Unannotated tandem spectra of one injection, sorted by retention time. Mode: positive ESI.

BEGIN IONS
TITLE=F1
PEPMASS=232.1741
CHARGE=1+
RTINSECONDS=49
86.0966 100
87.0999 75
232.1743 10
186.1684 5
END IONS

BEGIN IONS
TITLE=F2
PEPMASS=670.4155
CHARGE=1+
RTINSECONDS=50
230.1140 100
213.1235 13
213.0878 11
86.0966 6
133.0610 6
116.0708 5
229.1549 4
185.1652 3
END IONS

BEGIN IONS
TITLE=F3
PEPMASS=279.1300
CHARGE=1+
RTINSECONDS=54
136.0758 100
116.0707 99
279.1341 17
119.0493 9
91.0544 7
114.0551 5
262.1074 4
147.0442 4
END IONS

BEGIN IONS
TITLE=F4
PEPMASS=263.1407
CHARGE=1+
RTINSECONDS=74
86.0966 100
263.1395 42
150.0585 21
246.0955 5
133.0318 5
169.1337 4
104.0529 4
157.1339 3
217.1350 3
END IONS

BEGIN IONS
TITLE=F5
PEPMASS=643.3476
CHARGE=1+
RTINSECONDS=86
120.0809 100
219.1496 71
247.1443 56
223.1081 46
322.1764 25
END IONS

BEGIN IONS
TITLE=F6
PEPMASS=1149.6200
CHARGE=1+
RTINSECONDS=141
245.1127 100
489.2343 27
217.1339 23
659.3412 9
415.2346 6
268.1657 5
387.2384 4
427.2542 4
120.0807 3
229.1540 3
END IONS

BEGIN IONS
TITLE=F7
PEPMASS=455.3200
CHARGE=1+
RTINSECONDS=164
229.1549 100
86.0966 28
199.1806 12
183.1493 9
116.0707 5
211.1452 4
227.1755 4
181.1344 3
END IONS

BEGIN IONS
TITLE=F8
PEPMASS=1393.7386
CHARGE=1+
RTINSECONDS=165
344.1820 100
227.1028 62
588.3029 46
199.1078 39
217.1339 39
229.1185 20
245.1301 15
758.4102 15
233.1285 12
268.1655 8
120.0806 8
261.1236 7
247.1285 6
183.1128 5
387.2400 5
415.2331 5
326.1705 5
491.2493 4
171.1129 4
376.1881 4
143.1181 4
169.0973 3
END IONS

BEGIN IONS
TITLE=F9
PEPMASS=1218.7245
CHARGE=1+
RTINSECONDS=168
229.1548 100
689.4350 57
251.1503 47
110.0714 38
223.1556 37
439.2918 20
183.1493 13
178.1339 12
461.2872 10
211.1443 8
364.2349 6
138.0663 5
166.0610 4
86.0966 3
206.1288 3
END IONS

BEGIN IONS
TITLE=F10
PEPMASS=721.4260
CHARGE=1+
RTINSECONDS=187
229.1550 100
183.1493 26
320.1609 14
211.1440 11
439.2908 8
380.1932 8
237.1361 6
265.1289 6
360.1928 6
465.2850 5
86.0966 5
195.1130 5
283.1407 4
263.1391 4
493.2782 4
152.0455 4
361.1945 3
END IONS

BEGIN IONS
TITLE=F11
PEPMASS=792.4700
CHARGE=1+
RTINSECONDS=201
792.4635 100
679.3795 27
532.3112 26
764.4617 6
342.1799 6
562.9216 5
460.6761 5
531.5516 5
669.1750 5
749.7803 5
83.0815 4
END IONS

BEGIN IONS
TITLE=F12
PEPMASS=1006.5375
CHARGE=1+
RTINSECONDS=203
351.2032 100
302.1496 56
478.2663 53
379.1983 48
266.1135 45
183.1494 29
450.2723 18
416.1920 12
591.3500 9
205.0973 9
188.0712 8
382.1405 8
183.0768 6
340.1299 3
327.2032 3
END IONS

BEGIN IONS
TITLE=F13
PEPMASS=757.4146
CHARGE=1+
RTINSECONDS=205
360.1921 100
263.1391 52
184.0737 12
299.1595 12
200.0918 7
229.1547 6
126.0548 5
98.0602 4
172.0968 4
195.1129 3
END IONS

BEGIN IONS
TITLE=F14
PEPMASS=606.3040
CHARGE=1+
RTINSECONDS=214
606.3046 100
509.2491 22
300.1503 20
396.1633 17
459.2587 12
362.2047 7
251.1370 7
463.2461 5
299.1104 3
138.0523 3
348.1876 2
253.1055 2
265.1523 2
499.1483 2
171.0755 2
238.9025 2
308.3012 2
234.7759 2
END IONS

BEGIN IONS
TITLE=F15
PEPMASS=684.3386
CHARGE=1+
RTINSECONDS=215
684.3370 100
587.2834 16
424.2200 11
541.2783 5
327.1706 4
325.0394 3
105.0028 3
141.8649 3
END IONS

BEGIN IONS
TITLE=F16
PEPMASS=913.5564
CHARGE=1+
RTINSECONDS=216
110.0713 100
362.1825 95
229.1547 70
475.2663 29
334.1873 25
685.4018 21
447.2686 9
913.5488 8
311.9218 6
318.1903 6
261.9009 5
425.8341 5
END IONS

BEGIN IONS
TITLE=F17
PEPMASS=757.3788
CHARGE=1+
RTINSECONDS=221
344.1822 100
227.1028 73
199.1078 51
184.0733 39
267.1340 36
229.1184 20
183.1129 9
414.2040 4
326.1713 4
247.1292 4
185.0769 4
229.1545 3
86.0964 3
END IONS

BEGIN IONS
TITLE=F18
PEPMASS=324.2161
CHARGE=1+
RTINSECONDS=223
324.2147 100
306.2036 42
211.1443 20
86.0966 4
112.0369 3
END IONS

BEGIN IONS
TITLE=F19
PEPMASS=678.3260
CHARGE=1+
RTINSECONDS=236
325.1296 100
183.1494 58
211.1443 46
353.1249 44
258.0511 26
116.0708 18
450.1775 15
326.2080 15
230.0560 12
229.1544 3
END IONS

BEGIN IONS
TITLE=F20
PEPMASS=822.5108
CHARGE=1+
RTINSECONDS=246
172.1334 100
200.1280 51
403.2458 38
314.1974 8
761.0243 7
636.4542 5
343.3959 5
194.0939 4
327.9305 4
END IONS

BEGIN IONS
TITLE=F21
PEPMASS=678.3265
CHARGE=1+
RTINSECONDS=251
325.1295 100
183.1492 88
258.0510 77
211.1442 76
353.1240 55
116.0708 32
326.2084 20
450.1786 15
229.1548 4
END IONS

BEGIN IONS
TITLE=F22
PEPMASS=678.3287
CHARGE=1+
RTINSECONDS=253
325.1295 100
183.1493 97
211.1443 75
258.0508 70
353.1248 54
116.0707 31
326.2077 22
450.1758 14
229.1547 5
END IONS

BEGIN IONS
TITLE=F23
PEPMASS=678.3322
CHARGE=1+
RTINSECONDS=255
325.1293 100
183.1493 98
211.1441 68
258.0510 54
353.1251 44
116.0706 28
326.2072 22
450.1777 15
229.1557 6
269.0697 4
86.0966 3
575.6323 3
END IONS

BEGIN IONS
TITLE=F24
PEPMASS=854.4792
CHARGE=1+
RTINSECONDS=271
271.2268 100
394.2359 18
412.2473 14
240.2332 7
351.1941 6
END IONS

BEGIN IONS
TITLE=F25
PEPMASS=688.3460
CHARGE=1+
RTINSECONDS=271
183.1492 100
335.1504 94
268.0714 72
211.1442 70
363.1459 54
116.0707 32
326.2071 16
460.1985 12
279.0887 3
463.0344 3
END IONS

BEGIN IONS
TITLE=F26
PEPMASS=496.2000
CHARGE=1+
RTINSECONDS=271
407.1508 100
450.1928 66
172.9523 24
425.1627 20
210.9676 16
228.9790 13
197.9839 13
154.9415 13
351.1248 11
394.1665 9
468.2025 8
369.1342 4
215.9953 4
190.9629 4
389.1410 3
END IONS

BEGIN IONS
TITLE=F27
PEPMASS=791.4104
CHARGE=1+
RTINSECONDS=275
229.1549 100
325.1294 50
353.1246 32
258.0513 27
183.1489 19
450.1776 15
211.1442 9
439.2921 6
END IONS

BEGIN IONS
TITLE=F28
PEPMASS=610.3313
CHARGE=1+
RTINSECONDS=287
610.3314 100
326.1574 30
425.2264 23
539.2955 22
226.1054 8
335.1584 8
340.1760 3
511.2568 3
411.2085 2
230.1401 2
121.0158 2
278.1490 2
92.9611 2
79.0391 2
END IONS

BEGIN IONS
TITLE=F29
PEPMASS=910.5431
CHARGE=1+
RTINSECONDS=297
299.2579 100
422.2659 19
440.2777 15
268.2641 8
379.2249 6
155.0108 4
END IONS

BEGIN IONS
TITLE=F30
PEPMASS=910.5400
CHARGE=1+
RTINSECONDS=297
299.2580 100
422.2671 23
440.2780 16
268.2635 9
379.2257 4
END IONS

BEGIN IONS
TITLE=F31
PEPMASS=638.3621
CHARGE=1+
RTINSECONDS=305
638.3625 100
539.2944 42
439.2431 28
368.2050 19
354.1891 11
425.2245 11
254.1373 7
308.1484 2
240.1213 2
439.1868 2
335.1583 2
321.1419 2
551.7100 1
208.0942 1
593.3470 1
END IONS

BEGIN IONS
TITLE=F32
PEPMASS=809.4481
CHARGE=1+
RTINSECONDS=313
184.0737 100
185.0774 12
86.0967 11
146.9822 10
809.4511 8
609.1308 7
524.8206 6
239.7554 6
180.7823 6
245.7867 6
107.0021 5
126.9857 5
END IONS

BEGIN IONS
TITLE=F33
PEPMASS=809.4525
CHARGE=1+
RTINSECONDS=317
184.0736 100
809.4548 74
86.0967 21
425.2269 19
354.1886 12
525.2784 7
624.3488 7
738.4186 7
185.0766 6
146.9820 6
336.1750 4
592.3185 3
374.0059 3
312.1007 3
END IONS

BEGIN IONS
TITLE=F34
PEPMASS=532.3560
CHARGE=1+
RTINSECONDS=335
375.1726 100
431.2350 53
319.1092 49
119.0857 32
487.2955 27
532.3563 26
263.0471 22
120.0892 8
133.0652 4
END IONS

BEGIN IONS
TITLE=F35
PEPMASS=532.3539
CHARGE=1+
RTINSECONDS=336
375.1723 100
119.0858 74
431.2343 43
319.1097 41
487.2985 26
532.3600 25
120.0890 25
263.0458 19
133.0648 5
126.8616 3
END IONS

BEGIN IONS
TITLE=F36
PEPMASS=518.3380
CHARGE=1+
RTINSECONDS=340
375.1725 100
431.2350 40
319.1091 38
283.2631 36
487.2986 22
263.0461 21
89.0600 5
518.3412 4
133.0861 4
END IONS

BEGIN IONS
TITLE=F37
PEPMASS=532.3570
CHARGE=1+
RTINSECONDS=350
375.1727 100
319.1112 44
431.2352 36
311.2957 29
532.3562 28
487.2985 27
263.0472 13
522.3997 7
105.9151 6
284.0019 6
186.1293 6
END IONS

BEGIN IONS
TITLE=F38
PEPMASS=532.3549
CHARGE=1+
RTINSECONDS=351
375.1721 100
431.2344 54
311.2926 49
319.1096 36
487.2994 34
532.3582 31
263.0477 14
99.0442 10
374.6668 7
199.2404 7
163.0824 6
END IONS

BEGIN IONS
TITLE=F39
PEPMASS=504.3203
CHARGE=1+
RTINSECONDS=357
375.1726 100
431.2348 47
319.1094 43
487.2978 24
263.0468 22
END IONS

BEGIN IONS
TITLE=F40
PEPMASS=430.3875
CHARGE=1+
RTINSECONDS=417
311.2943 100
430.3863 50
165.0914 22
164.0834 9
311.2575 3
END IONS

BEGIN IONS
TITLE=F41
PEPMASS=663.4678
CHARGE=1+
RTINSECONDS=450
495.2662 100
439.2046 55
551.3275 48
383.1406 33
607.3918 27
327.0772 21
545.4543 11
523.4709 8
95.0855 3
END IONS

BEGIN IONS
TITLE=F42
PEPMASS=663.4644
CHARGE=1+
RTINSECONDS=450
495.2662 100
439.2035 63
551.3292 57
383.1411 40
607.3903 36
327.0775 29
545.4546 8
523.4730 4
495.3387 3
END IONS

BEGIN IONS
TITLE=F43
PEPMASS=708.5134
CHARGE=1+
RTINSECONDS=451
495.2663 100
439.2038 56
607.3917 50
551.3292 50
663.4545 36
383.1409 33
327.0780 16
END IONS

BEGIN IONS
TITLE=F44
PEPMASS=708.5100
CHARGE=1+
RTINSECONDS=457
495.2653 100
439.2024 55
607.3907 50
551.3285 45
383.1410 31
663.4578 30
327.0786 12
596.4720 11
134.9816 5
579.5190 4
633.2988 4
640.5603 3
358.9493 3
END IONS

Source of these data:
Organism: Bacillus cereus
Mass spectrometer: Q Exactive
Study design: Bacillus cereus AH187 wild type and mutant strains were grown on solid LB medium for 48 h. The design compares mutants with the wild type by untargeted mass spectrometry.
Preparation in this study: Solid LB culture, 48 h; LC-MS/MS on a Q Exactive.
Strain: AH187
Time: 48 h
Medium: LB agar
Genotype: wild type
Data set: Baccereus
Tags: Bacillus cereus mutants
MassIVE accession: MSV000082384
